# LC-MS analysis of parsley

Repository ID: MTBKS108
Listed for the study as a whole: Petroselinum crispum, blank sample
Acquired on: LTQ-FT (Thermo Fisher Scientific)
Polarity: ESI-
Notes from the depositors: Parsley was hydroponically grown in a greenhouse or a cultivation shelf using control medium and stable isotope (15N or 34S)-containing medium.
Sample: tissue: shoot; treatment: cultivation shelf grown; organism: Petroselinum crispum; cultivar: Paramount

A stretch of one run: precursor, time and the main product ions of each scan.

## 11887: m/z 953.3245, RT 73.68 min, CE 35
small [below 25%]: [531.113 597.217 934.688 849.024 583.594 805.286 357.110 889.531 756.294 908.662 567.259 909.337 905.227 387.166 891.256]
large [above 25% of base peak]: [757.352 777.221 935.425]

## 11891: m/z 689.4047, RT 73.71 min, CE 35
small [below 25%]: [358.226 431.265 434.655 563.079 581.196 501.131 403.140 391.376]
large [above 25% of base peak]: [645.135 671.345 684.068 605.484 657.281 643.599 621.050 597.785 319.167 653.435]

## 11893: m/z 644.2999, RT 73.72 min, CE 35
small [below 25%]: [371.453 306.098 597.522 210.178 304.139 600.454]
large [above 25% of base peak]: [272.151 254.060]

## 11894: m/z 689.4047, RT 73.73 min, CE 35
small [below 25%]: [382.971 652.876 506.267 588.550 431.184 453.960]
large [above 25% of base peak]: [643.843 646.569 645.102 201.061 537.255 602.419 654.117 672.015 606.483 647.197 652.085 598.876]

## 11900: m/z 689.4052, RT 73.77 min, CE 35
small [below 25%]: [539.576 613.489 601.442 657.292 625.680 474.088 409.343 579.709 283.225 658.549 672.258 392.341]
large [above 25% of base peak]: [643.120 671.477 597.540 605.326 645.151 581.158]

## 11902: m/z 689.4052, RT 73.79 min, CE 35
small [below 25%]: [672.782 548.143 530.547 648.383 627.109 453.070 538.530 569.596 623.274 629.389 280.307 646.021 445.300 540.350 594.268 608.371]
large [above 25% of base peak]: [644.151 672.073]

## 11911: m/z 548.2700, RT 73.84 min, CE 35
small [below 25%]: [292.247 487.994 325.215 365.911 488.751 447.249 272.928 512.118 502.984 473.140]
large [above 25% of base peak]: [458.490 504.237 529.674 182.155 530.476 366.931 502.039 432.524]

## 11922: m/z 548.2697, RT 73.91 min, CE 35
small [below 25%]: [506.057 226.027 533.347 243.202 194.144 520.444 323.216 442.398 300.022 266.032 482.650]
large [above 25% of base peak]: [512.206 502.072 488.164 504.215 339.865 474.435 351.078]

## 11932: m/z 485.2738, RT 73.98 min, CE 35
small [below 25%]: [253.177 469.296 438.945]
large [above 25% of base peak]: [249.206]

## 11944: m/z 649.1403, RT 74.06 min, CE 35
small [below 25%]: [603.384 610.854]
large [above 25% of base peak]: [605.264]

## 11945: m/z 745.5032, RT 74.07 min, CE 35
small [below 25%]: [681.064 415.261 489.287 465.653 507.303 694.839 521.374 699.311 391.266 599.465 483.498]
large [above 25% of base peak]: [279.347 255.282]

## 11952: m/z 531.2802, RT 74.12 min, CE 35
small [below 25%]: [253.065 327.087 381.177 242.849]
large [above 25% of base peak]: [485.090 249.217]
